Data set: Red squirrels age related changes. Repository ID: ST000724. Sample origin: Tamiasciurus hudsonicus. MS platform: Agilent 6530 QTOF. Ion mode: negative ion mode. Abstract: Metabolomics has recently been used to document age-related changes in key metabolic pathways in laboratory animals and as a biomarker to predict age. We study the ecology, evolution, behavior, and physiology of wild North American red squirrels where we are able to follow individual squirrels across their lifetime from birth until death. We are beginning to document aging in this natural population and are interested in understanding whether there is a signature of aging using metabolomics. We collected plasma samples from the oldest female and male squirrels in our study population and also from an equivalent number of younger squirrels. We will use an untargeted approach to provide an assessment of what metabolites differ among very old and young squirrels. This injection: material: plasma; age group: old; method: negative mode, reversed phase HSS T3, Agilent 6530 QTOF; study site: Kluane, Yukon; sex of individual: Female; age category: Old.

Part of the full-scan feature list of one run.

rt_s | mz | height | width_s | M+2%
1660 | 541.270 | 2.1e3 | 32 | -
1662 | 474.478 | 1.6e3 | 27 | -
1663 | 200.859 | 1.8e3 | 40 | -
1664 | 475.289 | 8.2e3 | 35 | -
1664 | 101.024 | 2.6e3 | 5 | -
1666 | 230.872 | 1.7e3 | 14 | -
1667 | 226.978 | 1.8e3 | 301 | -
1667 | 692.620 | 9.0e3 | 7 | 14
1668 | 776.570 | 1.6e3 | 7 | -
1668 | 164.923 | 1.8e3 | 35 | -
1671 | 230.873 | 1.5e3 | 9 | -
1672 | 101.024 | 2.9e3 | 51 | -
1677 | 159.947 | 1.8e3 | 81 | -
1678 | 849.662 | 4.7e3 | 10 | -
1678 | 995.665 | 3.3e3 | 9 | -
1678 | 851.662 | 2.7e3 | 8 | -
1679 | 927.678 | 6.9e3 | 9 | -
1679 | 917.650 | 2.5e3 | 9 | 59
1679 | 945.640 | 2.0e3 | 9 | 33
1679 | 985.638 | 2.0e3 | 9 | -
1679 | 173.928 | 5.3e3 | 52 | -
1679 | 850.665 | 2.9e3 | 9 | -
1681 | 102.941 | 2.8e3 | 4 | -
1683 | 508.305 | 1.9e3 | 29 | -
1685 | 173.926 | 4.5e3 | 3 | -
1689 | 778.567 | 2.6e3 | 8 | -
1689 | 102.933 | 3.1e3 | 5 | -
1689 | 102.953 | 2.5e3 | 5 | -
1690 | 164.919 | 1.7e3 | 6 | -
1691 | 668.621 | 1.7e3 | 7 | -
1691 | 173.928 | 4.9e3 | 9 | -
1692 | 806.511 | 2.0e3 | 32 | -
1693 | 754.566 | 5.7e3 | 8 | 22
1693 | 658.591 | 4.2e3 | 7 | 41
1694 | 102.942 | 2.9e3 | 8 | -
1696 | 164.923 | 1.8e3 | 4 | -
1698 | 205.840 | 2.1e3 | 70 | -
1698 | 164.919 | 1.8e3 | 4 | -
1702 | 712.646 | 6.8e3 | 8 | 14
1702 | 102.934 | 2.8e3 | 3 | -
